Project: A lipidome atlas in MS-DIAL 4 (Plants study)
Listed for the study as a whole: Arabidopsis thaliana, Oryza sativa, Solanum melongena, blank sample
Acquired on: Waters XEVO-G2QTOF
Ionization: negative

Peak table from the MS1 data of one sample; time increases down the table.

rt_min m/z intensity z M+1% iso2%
3.25 322.7159 2.4e2 - - -
3.26 936.4600 6.7e2 1 64 -
3.26 195.8082 3.6e2 - - -
3.26 801.5432 2.3e2 - - -
3.27 855.4999 4.8e2 - - -
3.27 886.5633 2.7e2 - - -
3.28 969.5351 3.6e2 - - -
3.30 633.4244 2.5e2 - - -
3.32 913.6049 3.0e2 - - -
3.34 121.0429 2.3e2 - - -
3.35 841.5420 4.1e2 - - -
3.37 134.8971 2.3e2 - - -
3.38 159.9754 6.7e2 - - -
3.38 830.5035 5.9e2 - - -
3.38 124.0515 3.5e2 - - -
3.38 199.8078 3.1e2 - - -
3.38 257.8214 3.0e2 - - -
3.38 142.8841 2.3e2 - - -
3.40 779.4630 4.2e2 - - -
3.40 219.8480 2.8e2 - - -
3.40 200.8579 2.2e2 - - -
3.41 848.5630 6.5e2 - - -
3.41 887.5869 6.0e2 - - -
3.41 231.9318 4.8e2 - - -
3.41 517.3923 3.9e2 - - -
3.41 115.9204 2.7e2 - - -
3.41 226.9002 2.3e2 - - -
3.43 660.4559 5.7e2 - - -
3.44 997.5559 5.1e2 - - -
3.44 664.4419 3.6e2 - - -
3.46 860.5658 2.3e2 - - -
3.47 904.5809 2.8e2 - - -
3.49 973.5497 5.1e2 - - -
3.49 813.4940 4.4e2 - - -
3.49 786.4876 3.5e2 - - -
3.49 888.6010 2.7e2 - - -
3.51 729.4712 6.2e2 - - -
3.51 761.4883 6.1e2 - - -
3.51 123.0553 3.8e2 - - -
3.51 320.7178 3.5e2 - - -
3.53 862.5877 6.2e2 - - -
3.53 784.4664 5.7e2 - - -
3.64 1520.9979 6.6e2 - - -
3.64 142.8775 2.7e2 - - -
3.67 134.0378 2.7e2 - - -
3.70 717.4738 5.6e2 - - -
3.70 106.0416 2.7e2 - - -
3.70 547.4048 2.3e2 - - -
3.70 231.9348 2.3e2 - - -
3.76 937.5907 3.4e2 - - -
3.82 485.2844 3.0e2 - - -
3.85 1495.0143 4.8e2 - - -
3.88 686.4771 6.9e2 - - -
3.88 231.9304 2.5e2 - - -
3.92 148.0537 3.2e2 - - -
3.92 810.5442 2.5e2 - - -
3.95 1471.0038 6.3e2 - - -
3.95 124.0528 4.5e2 - - -
3.98 771.5192 5.2e2 - - -
3.98 786.5051 4.3e2 - - -
4.05 1435.0102 5.8e2 - - -
4.08 853.5783 4.7e2 - - -
4.10 1000.6247 6.5e2 - - -
4.10 809.5524 6.2e2 - - -
4.10 659.4628 5.2e2 - - -
4.10 142.8835 3.1e2 - - -
4.14 806.5614 6.5e2 - - -
4.14 123.0561 3.2e2 - - -
4.14 917.5416 2.9e2 - - -
4.14 742.5420 2.8e2 - - -
4.14 889.5214 2.2e2 - - -
4.15 817.5720 5.8e2 - - -
4.17 835.5521 5.7e2 - - -
4.17 773.5305 5.0e2 - - -
4.17 855.5372 3.4e2 - - -
4.17 1550.1041 3.1e2 - - -
4.18 811.5629 6.2e2 - - -
4.20 1470.0581 5.6e2 - - -
4.20 136.0504 3.4e2 - - -
4.20 148.0512 2.5e2 - - -
4.26 782.4859 4.2e2 - - -
4.26 862.5704 2.7e2 - - -
4.26 902.6545 2.7e2 - - -
4.31 591.4935 3.6e2 - - -
4.31 451.4144 3.0e2 - - -
4.31 873.6073 2.7e2 - - -
4.33 159.9776 6.8e2 - - -
4.33 1005.6316 3.5e2 - - -
4.35 101.9332 3.8e2 - - -
4.39 795.5473 6.9e2 - - -
4.39 1500.0994 5.9e2 - - -
4.39 485.2827 3.3e2 - - -
4.39 156.9769 2.3e2 - - -
4.45 940.5414 6.4e2 - - -
4.45 939.5196 4.8e2 - - -
4.45 124.0497 4.7e2 - - -
4.45 136.0532 2.7e2 - - -
4.47 975.5319 3.9e2 - - -
4.49 1093.3913 5.8e2 - - -
4.49 1070.4995 4.7e2 - - -
4.49 134.8944 3.2e2 - - -
4.49 200.8592 2.3e2 - - -
4.50 1053.4519 5.0e2 - - -
4.50 1017.5451 4.6e2 - - -
4.50 981.5287 3.6e2 - - -
4.50 1015.5227 2.6e2 - - -
4.50 1111.4683 2.2e2 - - -
4.52 1016.5606 4.5e2 - - -
4.52 1085.3698 3.9e2 - - -
4.52 219.8437 2.9e2 - - -
4.52 1045.5154 2.8e2 - - -
4.54 1021.5205 5.7e2 1 44 -
4.54 997.5228 5.6e2 - - -
4.54 197.8063 4.9e2 - - -
4.54 976.5267 3.5e2 - - -
4.59 939.5550 6.8e2 - - -
4.59 883.5436 3.3e2 - - -
4.59 829.5900 2.9e2 - - -
4.61 124.0512 4.4e2 - - -
4.61 695.4570 2.7e2 - - -
4.62 818.5872 6.6e2 - - -
4.62 822.5744 5.7e2 - - -
4.62 898.5671 5.2e2 - - -
4.62 922.6431 4.4e2 - - -
4.62 814.5646 4.4e2 - - -
4.62 930.6920 3.5e2 - - -
4.62 803.5640 2.3e2 - - -
4.63 858.6193 6.4e2 1 60 -
4.63 847.5762 2.9e2 - - -
4.63 715.5264 2.8e2 - - -
4.63 876.6112 2.4e2 - - -
4.64 800.5381 5.6e2 - - -
4.65 1079.6322 5.5e2 1 90 -
4.65 660.4993 2.7e2 - - -
4.66 1015.6619 6.4e2 - - -
4.66 584.5302 6.0e2 1 43 -
4.66 698.5049 4.8e2 - - -
4.66 1034.6368 4.0e2 - - -
4.66 506.4234 3.8e2 - - -
4.66 1018.6004 3.1e2 - - -
4.66 1016.6467 3.0e2 - - -
4.67 982.6394 6.5e2 - - -
4.67 144.8801 5.0e2 - - -
4.67 1017.6196 5.0e2 - - -
4.67 601.5181 3.9e2 - - -
4.67 865.6263 3.6e2 - - -
4.68 889.6382 5.6e2 - - -
4.68 142.8824 4.3e2 - - -
4.68 231.9287 2.7e2 - - -
4.68 201.9583 2.2e2 - - -
4.69 849.5751 3.6e2 - - -
4.69 873.5058 3.4e2 - - -
4.69 148.0530 3.4e2 - - -
4.69 844.5959 3.0e2 - - -
4.69 732.5947 2.9e2 - - -
4.70 869.5654 6.7e2 1 79 -
4.71 144.9240 4.3e2 - - -
4.71 137.0104 2.3e2 - - -
4.72 581.5291 6.9e2 - - -
4.72 856.6023 6.4e2 - - -
4.72 840.5899 5.8e2 - - -
4.72 829.5835 2.5e2 - - -
4.72 322.7165 2.5e2 - - -
4.73 903.5621 2.9e2 - - -
4.75 575.4115 5.2e2 - - -
4.75 967.5184 3.5e2 - - -
4.77 1002.5449 6.9e2 - - -
4.77 195.8100 4.5e2 - - -
4.77 842.5834 4.2e2 - - -
4.77 219.8454 4.0e2 - - -
4.77 1017.5259 3.6e2 - - -
4.77 1036.5215 3.4e2 - - -
4.79 257.8232 3.4e2 - - -
4.81 501.3944 5.3e2 - - -
4.81 741.5447 5.0e2 - - -
4.84 635.4899 5.5e2 - - -
4.84 930.6511 5.4e2 - - -
4.84 828.5808 5.1e2 - - -
4.86 914.6589 4.5e2 - - -
4.86 946.6952 3.8e2 - - -
4.86 134.8942 2.6e2 - - -
4.90 1018.5264 5.9e2 - - -
4.90 958.5934 5.4e2 - - -
4.93 123.0547 4.2e2 - - -
4.96 927.4921 6.3e2 - - -
4.96 926.4898 5.3e2 - - -
4.96 607.3635 4.0e2 - - -
4.96 199.8072 3.2e2 - - -
4.96 973.5511 3.2e2 - - -
4.96 106.0412 2.8e2 - - -
4.97 987.4999 6.9e2 1 88 -
4.97 969.5383 5.6e2 - - -
4.97 101.9343 5.0e2 - - -
4.97 834.6123 3.8e2 - - -
4.97 509.4499 2.3e2 - - -
4.97 1096.5855 2.2e2 - - -
4.98 803.6225 6.6e2 1 34 -
4.98 975.5544 4.6e2 - - -
4.98 845.6564 4.2e2 - - -
4.98 1003.5090 3.9e2 - - -
